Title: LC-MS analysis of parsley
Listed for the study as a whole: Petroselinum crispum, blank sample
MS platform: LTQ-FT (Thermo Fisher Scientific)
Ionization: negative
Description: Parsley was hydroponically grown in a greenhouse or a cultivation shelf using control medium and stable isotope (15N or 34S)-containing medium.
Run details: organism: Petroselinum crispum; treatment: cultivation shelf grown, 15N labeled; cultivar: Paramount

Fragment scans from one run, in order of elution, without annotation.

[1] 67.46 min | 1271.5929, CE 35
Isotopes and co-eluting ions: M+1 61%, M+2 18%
Peak: 836.333 / 24.4
Peak: 1075.508 / 11.7
Peak: 1183.600 / 63.1
Peak: 1225.042 / 20.9
Peak: 1248.563 / 100.0
Peak: 1249.661 / 59.2

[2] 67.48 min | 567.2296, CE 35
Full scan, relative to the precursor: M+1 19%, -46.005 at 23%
Peak: 206.939 / 10.6
Peak: 215.119 / 10.2
Peak: 229.161 / 5.3
Peak: 237.070 / 9.0
Peak: 257.219 / 19.4
Peak: 275.197 / 45.7
Peak: 287.358 / 4.5
Peak: 289.316 / 9.1
Peak: 307.148 / 20.6
Peak: 309.214 / 100.0
Peak: 324.916 / 9.2
Peak: 333.342 / 27.0
Peak: 379.193 / 5.5
Peak: 437.168 / 7.4
Peak: 441.030 / 11.5
Peak: 471.312 / 16.2
Peak: 475.558 / 6.1
Peak: 487.414 / 20.6
Peak: 505.274 / 5.7
Peak: 521.295 / 15.1
Peak: 523.174 / 33.0
Peak: 529.610 / 9.0
Peak: 538.172 / 16.9
Peak: 545.046 / 15.6
Peak: 547.504 / 7.2
Peak: 549.203 / 77.5
Peak: 549.877 / 5.0
Peak: 551.283 / 13.7

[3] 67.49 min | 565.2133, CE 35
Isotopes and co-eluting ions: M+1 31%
Peak: 198.913 / 22.5
Peak: 222.261 / 6.6
Peak: 239.014 / 6.1
Peak: 257.051 / 10.1
Peak: 269.144 / 27.0
Peak: 270.307 / 16.7
Peak: 271.152 / 18.6
Peak: 289.162 / 10.3
Peak: 301.006 / 5.7
Peak: 326.896 / 8.6
Peak: 341.719 / 14.1
Peak: 359.204 / 9.1
Peak: 374.855 / 4.9
Peak: 384.994 / 16.2
Peak: 385.663 / 12.3
Peak: 386.329 / 6.4
Peak: 393.446 / 10.3
Peak: 397.338 / 6.3
Peak: 439.521 / 7.4
Peak: 469.426 / 77.9
Peak: 479.367 / 23.1
Peak: 487.380 / 11.9
Peak: 501.244 / 6.4
Peak: 503.381 / 28.3
Peak: 504.862 / 11.4
Peak: 521.369 / 100.0
Peak: 537.218 / 8.2
Peak: 547.346 / 76.5

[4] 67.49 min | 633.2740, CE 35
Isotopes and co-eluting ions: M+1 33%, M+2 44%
Peak: 213.013 / 19.4
Peak: 273.026 / 25.9
Peak: 275.346 / 40.0
Peak: 537.490 / 100.0
Peak: 587.301 / 61.5
Peak: 605.006 / 15.1
Peak: 615.134 / 33.5

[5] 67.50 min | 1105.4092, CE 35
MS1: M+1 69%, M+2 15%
Peak: 713.414 / 4.2
Peak: 725.418 / 7.8
Peak: 861.584 / 5.7
Peak: 881.400 / 3.2
Peak: 891.500 / 13.5
Peak: 908.663 / 3.4
Peak: 909.457 / 22.5
Peak: 911.419 / 5.0
Peak: 929.277 / 7.0
Peak: 963.364 / 19.6
Peak: 1039.357 / 12.9
Peak: 1057.377 / 78.7
Peak: 1069.304 / 25.8
Peak: 1087.431 / 100.0

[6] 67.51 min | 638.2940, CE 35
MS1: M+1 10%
Peak: 180.948 / 3.8
Peak: 212.986 / 6.8
Peak: 214.098 / 3.7
Peak: 257.166 / 17.5
Peak: 258.139 / 10.7
Peak: 259.189 / 3.9
Peak: 275.083 / 100.0
Peak: 276.104 / 51.7
Peak: 277.220 / 26.5
Peak: 278.270 / 8.4
Peak: 360.414 / 3.3
Peak: 361.356 / 20.2
Peak: 362.258 / 18.0
Peak: 465.370 / 5.5
Peak: 466.389 / 4.7
Peak: 507.257 / 3.5

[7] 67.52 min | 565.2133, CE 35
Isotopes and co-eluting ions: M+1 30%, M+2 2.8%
Peak: 216.963 / 12.2
Peak: 235.017 / 9.6
Peak: 269.170 / 21.7
Peak: 270.042 / 11.0
Peak: 271.205 / 37.0
Peak: 275.197 / 12.1
Peak: 313.334 / 6.1
Peak: 358.184 / 6.4
Peak: 359.347 / 8.3
Peak: 384.667 / 8.4
Peak: 385.402 / 6.6
Peak: 391.164 / 7.0
Peak: 393.044 / 7.0
Peak: 419.364 / 12.2
Peak: 445.074 / 12.7
Peak: 447.108 / 6.1
Peak: 469.405 / 59.3
Peak: 476.693 / 8.0
Peak: 485.425 / 8.3
Peak: 487.355 / 19.6
Peak: 489.421 / 12.7
Peak: 503.345 / 12.7
Peak: 521.188 / 100.0
Peak: 526.776 / 7.3
Peak: 529.328 / 8.9
Peak: 531.505 / 14.3
Peak: 545.310 / 9.4
Peak: 547.366 / 82.3

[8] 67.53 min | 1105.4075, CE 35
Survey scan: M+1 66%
Peak: 712.901 / 3.1
Peak: 725.349 / 3.9
Peak: 767.424 / 3.2
Peak: 861.526 / 4.1
Peak: 891.345 / 5.1
Peak: 907.911 / 4.1
Peak: 909.459 / 23.6
Peak: 923.450 / 3.3
Peak: 945.564 / 3.9
Peak: 963.390 / 19.1
Peak: 1039.427 / 11.9
Peak: 1057.423 / 86.9
Peak: 1069.394 / 16.0
Peak: 1087.384 / 100.0

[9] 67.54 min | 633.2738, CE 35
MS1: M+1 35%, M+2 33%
Peak: 229.237 / 8.6
Peak: 257.264 / 38.1
Peak: 275.154 / 100.0
Peak: 357.380 / 32.0
Peak: 432.209 / 14.6
Peak: 519.979 / 3.8
Peak: 541.935 / 32.8
Peak: 572.838 / 44.1
Peak: 577.864 / 17.2
Peak: 590.938 / 38.8
Peak: 597.168 / 18.2
Peak: 615.394 / 25.4
Peak: 616.064 / 12.2

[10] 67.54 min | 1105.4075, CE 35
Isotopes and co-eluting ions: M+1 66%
Peak: 712.614 / 3.2
Peak: 714.397 / 3.3
Peak: 725.317 / 4.1
Peak: 726.452 / 4.7
Peak: 768.438 / 3.7
Peak: 862.355 / 6.7
Peak: 891.735 / 11.4
Peak: 892.578 / 5.5
Peak: 909.435 / 15.9
Peak: 910.403 / 24.6
Peak: 912.535 / 5.5
Peak: 916.257 / 3.4
Peak: 923.938 / 3.3
Peak: 929.427 / 3.2
Peak: 930.398 / 8.1
Peak: 946.478 / 4.1
Peak: 963.337 / 13.5
Peak: 964.386 / 22.6
Peak: 1040.472 / 12.5
Peak: 1057.399 / 36.0
Peak: 1058.475 / 100.0
Peak: 1069.677 / 5.5
Peak: 1070.390 / 15.7
Peak: 1087.471 / 35.7
Peak: 1088.347 / 88.8

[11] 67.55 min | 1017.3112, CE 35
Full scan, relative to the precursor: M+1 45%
Peak: 645.324 / 4.7
Peak: 723.206 / 6.3
Peak: 741.242 / 10.2
Peak: 756.291 / 4.6
Peak: 757.321 / 17.3
Peak: 775.132 / 100.0
Peak: 955.132 / 3.7
Peak: 973.338 / 25.5
Peak: 999.174 / 13.6

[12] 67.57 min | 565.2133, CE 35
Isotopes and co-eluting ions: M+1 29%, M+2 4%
Peak: 199.145 / 6.2
Peak: 216.990 / 11.4
Peak: 269.081 / 10.2
Peak: 270.185 / 23.1
Peak: 270.892 / 11.8
Peak: 275.136 / 6.4
Peak: 325.206 / 7.7
Peak: 410.366 / 5.1
Peak: 419.188 / 31.5
Peak: 431.267 / 5.5
Peak: 435.267 / 8.5
Peak: 443.430 / 20.9
Peak: 445.421 / 11.6
Peak: 450.961 / 3.2
Peak: 465.264 / 4.2
Peak: 469.356 / 100.0
Peak: 470.175 / 5.7
Peak: 475.130 / 5.7
Peak: 479.239 / 21.7
Peak: 486.234 / 10.6
Peak: 487.197 / 8.5
Peak: 513.477 / 13.8
Peak: 521.247 / 87.9
Peak: 527.318 / 3.6
Peak: 531.225 / 11.8
Peak: 545.425 / 8.3
Peak: 547.484 / 12.2
Peak: 556.598 / 3.6

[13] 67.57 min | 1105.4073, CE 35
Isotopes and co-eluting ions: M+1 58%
Peak: 713.429 / 3.1
Peak: 725.374 / 5.8
Peak: 861.521 / 8.5
Peak: 891.435 / 8.9
Peak: 908.501 / 4.8
Peak: 909.372 / 20.9
Peak: 911.492 / 5.9
Peak: 915.469 / 3.5
Peak: 923.370 / 4.8
Peak: 929.404 / 6.9
Peak: 963.303 / 16.8
Peak: 1009.554 / 4.0
Peak: 1039.409 / 14.2
Peak: 1057.433 / 94.8
Peak: 1069.398 / 23.2
Peak: 1087.417 / 100.0

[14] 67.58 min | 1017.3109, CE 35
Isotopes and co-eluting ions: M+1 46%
Peak: 645.318 / 4.4
Peak: 723.240 / 7.8
Peak: 741.292 / 6.9
Peak: 757.199 / 19.4
Peak: 774.157 / 10.9
Peak: 775.288 / 100.0
Peak: 973.357 / 22.6
Peak: 999.379 / 11.2

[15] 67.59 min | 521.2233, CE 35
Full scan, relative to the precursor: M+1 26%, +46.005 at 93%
Peak: 411.267 / 4.2
Peak: 443.377 / 10.9
Peak: 469.362 / 3.8
Peak: 487.267 / 100.0

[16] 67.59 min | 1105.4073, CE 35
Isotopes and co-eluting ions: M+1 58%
Peak: 713.399 / 8.5
Peak: 714.391 / 4.2
Peak: 725.409 / 6.3
Peak: 726.489 / 7.6
Peak: 861.510 / 5.6
Peak: 862.497 / 7.0
Peak: 881.439 / 3.7
Peak: 891.216 / 9.8
Peak: 892.301 / 8.6
Peak: 908.676 / 6.2
Peak: 909.419 / 19.4
Peak: 910.394 / 20.6
Peak: 916.432 / 3.5
Peak: 923.370 / 3.6
Peak: 924.386 / 3.5
Peak: 930.369 / 3.7
Peak: 945.519 / 6.3
Peak: 963.476 / 17.2
Peak: 964.436 / 21.9
Peak: 1039.405 / 11.4
Peak: 1040.461 / 9.4
Peak: 1057.425 / 66.1
Peak: 1058.385 / 100.0
Peak: 1069.598 / 13.5
Peak: 1070.413 / 19.0
Peak: 1087.363 / 65.3
Peak: 1088.388 / 100.0
Peak: 1089.042 / 6.6

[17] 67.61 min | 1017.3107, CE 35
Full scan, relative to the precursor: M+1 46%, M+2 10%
Peak: 611.297 / 3.1
Peak: 645.182 / 7.4
Peak: 723.301 / 8.4
Peak: 740.298 / 5.0
Peak: 741.331 / 10.2
Peak: 756.356 / 6.0
Peak: 757.297 / 23.8
Peak: 774.357 / 30.6
Peak: 775.316 / 100.0
Peak: 939.339 / 4.0
Peak: 955.394 / 3.4
Peak: 972.483 / 6.9
Peak: 973.373 / 26.2
Peak: 998.258 / 4.7
Peak: 999.289 / 14.0

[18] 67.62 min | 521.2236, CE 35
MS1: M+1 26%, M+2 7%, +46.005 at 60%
Peak: 359.375 / 3.6
Peak: 399.383 / 4.6
Peak: 411.247 / 5.7
Peak: 443.463 / 9.0
Peak: 477.285 / 3.2
Peak: 487.363 / 100.0

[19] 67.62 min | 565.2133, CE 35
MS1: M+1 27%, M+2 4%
Peak: 164.981 / 3.6
Peak: 234.900 / 10.5
Peak: 258.905 / 3.8
Peak: 269.062 / 6.0
Peak: 270.274 / 3.9
Peak: 308.126 / 6.5
Peak: 316.215 / 3.6
Peak: 320.159 / 5.3
Peak: 331.111 / 9.3
Peak: 378.759 / 3.2
Peak: 398.183 / 9.2
Peak: 411.002 / 3.4
Peak: 420.378 / 7.6
Peak: 443.847 / 3.2
Peak: 454.928 / 9.5
Peak: 470.341 / 18.5
Peak: 480.535 / 4.7
Peak: 488.374 / 24.8
Peak: 505.955 / 5.5
Peak: 514.413 / 5.0
Peak: 516.221 / 3.4
Peak: 518.391 / 9.2
Peak: 521.112 / 5.3
Peak: 522.346 / 100.0
Peak: 529.248 / 4.7
Peak: 531.234 / 9.6
Peak: 545.500 / 8.6
Peak: 548.230 / 24.9

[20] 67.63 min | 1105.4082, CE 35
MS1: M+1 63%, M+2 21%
Peak: 713.253 / 3.4
Peak: 714.582 / 5.1
Peak: 725.454 / 10.1
Peak: 726.300 / 5.2
Peak: 767.495 / 4.2
Peak: 862.382 / 12.3
Peak: 891.253 / 3.4
Peak: 892.422 / 10.2
Peak: 908.792 / 5.8
Peak: 909.451 / 19.8
Peak: 910.501 / 19.1
Peak: 912.457 / 3.6
Peak: 923.424 / 3.7
Peak: 924.393 / 6.2
Peak: 929.420 / 3.4
Peak: 930.518 / 3.6
Peak: 946.403 / 4.3
Peak: 963.394 / 16.1
Peak: 964.530 / 16.0
Peak: 1010.481 / 3.7
Peak: 1039.225 / 4.0
Peak: 1040.360 / 18.8
Peak: 1057.410 / 38.1
Peak: 1058.367 / 90.2
Peak: 1069.341 / 8.5
Peak: 1070.595 / 15.3
Peak: 1087.420 / 66.1
Peak: 1088.428 / 100.0

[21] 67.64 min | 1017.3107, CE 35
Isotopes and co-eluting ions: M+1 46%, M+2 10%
Peak: 645.260 / 5.1
Peak: 723.342 / 6.1
Peak: 724.283 / 4.7
Peak: 741.243 / 8.6
Peak: 742.215 / 5.7
Peak: 757.216 / 19.1
Peak: 758.348 / 12.0
Peak: 774.656 / 14.5
Peak: 775.279 / 100.0
Peak: 776.306 / 52.6
Peak: 973.328 / 15.1
Peak: 974.377 / 25.1
Peak: 999.296 / 10.6
Peak: 1000.293 / 12.2

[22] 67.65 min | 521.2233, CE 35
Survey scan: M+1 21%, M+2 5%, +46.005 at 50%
Peak: 399.417 / 3.5
Peak: 411.268 / 5.0
Peak: 443.337 / 10.9
Peak: 487.270 / 100.0

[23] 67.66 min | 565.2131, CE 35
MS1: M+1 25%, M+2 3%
Peak: 178.916 / 5.0
Peak: 234.925 / 3.9
Peak: 270.242 / 5.7
Peak: 308.229 / 7.9
Peak: 323.906 / 10.0
Peak: 342.231 / 7.5
Peak: 366.714 / 4.4
Peak: 400.804 / 7.6
Peak: 434.214 / 4.1
Peak: 452.651 / 5.3
Peak: 469.513 / 18.0
Peak: 470.461 / 24.6
Peak: 472.923 / 3.8
Peak: 479.468 / 5.5
Peak: 480.496 / 10.8
Peak: 488.595 / 7.5
Peak: 514.393 / 11.3
Peak: 520.432 / 4.0
Peak: 521.639 / 32.4
Peak: 522.333 / 100.0
Peak: 530.143 / 4.0
Peak: 531.453 / 5.3
Peak: 532.555 / 9.0
Peak: 540.867 / 6.7
Peak: 543.638 / 11.4
Peak: 547.593 / 11.1
Peak: 548.451 / 19.2
Peak: 549.340 / 6.5

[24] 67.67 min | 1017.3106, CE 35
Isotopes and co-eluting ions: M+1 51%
Peak: 645.248 / 4.4
Peak: 723.192 / 6.6
Peak: 724.396 / 3.6
Peak: 741.159 / 10.9
Peak: 742.362 / 4.4
Peak: 757.260 / 16.4
Peak: 758.178 / 8.3
Peak: 775.215 / 100.0
Peak: 776.290 / 56.1
Peak: 973.350 / 19.2
Peak: 974.458 / 17.2
Peak: 999.363 / 7.1
Peak: 1000.424 / 11.1

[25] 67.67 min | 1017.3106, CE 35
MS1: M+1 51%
Peak: 645.961 / 5.5
Peak: 646.685 / 3.8
Peak: 647.364 / 3.7
Peak: 680.242 / 3.3
Peak: 723.110 / 4.1
Peak: 724.294 / 7.5
Peak: 741.183 / 6.0
Peak: 742.423 / 7.8
Peak: 743.157 / 5.1
Peak: 757.116 / 8.4
Peak: 758.214 / 17.3
Peak: 759.349 / 13.6
Peak: 775.221 / 54.3
Peak: 776.206 / 100.0
Peak: 777.238 / 76.4
Peak: 974.392 / 36.6
Peak: 975.453 / 27.5
Peak: 1000.299 / 13.9
Peak: 1001.378 / 11.4

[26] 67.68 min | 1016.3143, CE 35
Peak: 610.120 / 4.7
Peak: 644.251 / 4.8
Peak: 721.603 / 5.5
Peak: 722.291 / 7.5
Peak: 740.387 / 8.9
Peak: 756.283 / 25.3
Peak: 773.209 / 7.3
Peak: 774.324 / 100.0
Peak: 920.345 / 3.6
Peak: 972.371 / 27.4
Peak: 982.481 / 3.1
Peak: 998.268 / 9.6

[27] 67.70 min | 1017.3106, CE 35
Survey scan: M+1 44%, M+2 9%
Peak: 611.318 / 3.3
Peak: 645.232 / 5.6
Peak: 723.251 / 5.6
Peak: 724.268 / 3.9
Peak: 741.042 / 8.8
Peak: 742.305 / 5.2
Peak: 757.259 / 16.8
Peak: 758.266 / 11.2
Peak: 775.240 / 100.0
Peak: 776.270 / 49.1
Peak: 973.309 / 15.4
Peak: 974.445 / 17.3
Peak: 999.281 / 10.1
Peak: 1000.197 / 9.5

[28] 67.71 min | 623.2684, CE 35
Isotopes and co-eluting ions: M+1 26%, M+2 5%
Peak: 180.943 / 3.3
Peak: 199.113 / 6.0
Peak: 217.196 / 4.7
Peak: 233.083 / 4.8
Peak: 245.079 / 3.0
Peak: 277.010 / 3.1
Peak: 310.914 / 4.6
Peak: 329.082 / 47.4
Peak: 345.224 / 5.7
Peak: 347.318 / 8.6
Peak: 363.202 / 85.3
Peak: 381.289 / 100.0
Peak: 415.200 / 13.6
Peak: 527.241 / 24.8
Peak: 545.365 / 14.8
Peak: 561.256 / 3.7
Peak: 579.365 / 46.2
Peak: 589.397 / 13.3
Peak: 605.404 / 14.9

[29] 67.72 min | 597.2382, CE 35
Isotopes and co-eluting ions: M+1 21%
Peak: 211.210 / 17.3
Peak: 213.084 / 5.7
Peak: 237.167 / 13.2
Peak: 239.102 / 67.7
Peak: 275.016 / 21.9
Peak: 291.179 / 9.2
Peak: 313.297 / 100.0
Peak: 321.256 / 28.4
Peak: 333.269 / 5.6
Peak: 338.988 / 23.6
Peak: 347.133 / 51.3
Peak: 357.144 / 64.1
Peak: 373.039 / 8.6
Peak: 378.402 / 8.9
Peak: 391.076 / 7.0
Peak: 419.381 / 6.0
Peak: 439.520 / 5.8
Peak: 491.531 / 6.7
Peak: 501.423 / 27.8
Peak: 519.387 / 23.7
Peak: 521.311 / 9.8
Peak: 535.443 / 18.0
Peak: 551.533 / 5.5
Peak: 553.186 / 78.1
Peak: 561.428 / 9.4
Peak: 565.115 / 20.7
Peak: 578.410 / 10.7
Peak: 579.270 / 31.2

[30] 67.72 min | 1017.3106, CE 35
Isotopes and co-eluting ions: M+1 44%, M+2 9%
Peak: 578.716 / 3.0
Peak: 612.431 / 3.7
Peak: 645.294 / 3.1
Peak: 646.782 / 8.5
Peak: 723.148 / 5.8
Peak: 724.248 / 3.0
Peak: 725.229 / 7.5
Peak: 741.184 / 11.8
Peak: 742.257 / 7.5
Peak: 743.359 / 8.9
Peak: 757.342 / 10.0
Peak: 758.264 / 23.8
Peak: 759.244 / 28.7
Peak: 775.325 / 50.9
Peak: 776.286 / 90.5
Peak: 777.318 / 100.0
Peak: 940.390 / 5.3
Peak: 957.262 / 3.2
Peak: 974.429 / 25.9
Peak: 975.350 / 30.5
Peak: 985.409 / 5.0
Peak: 1000.315 / 11.6
Peak: 1001.350 / 16.3
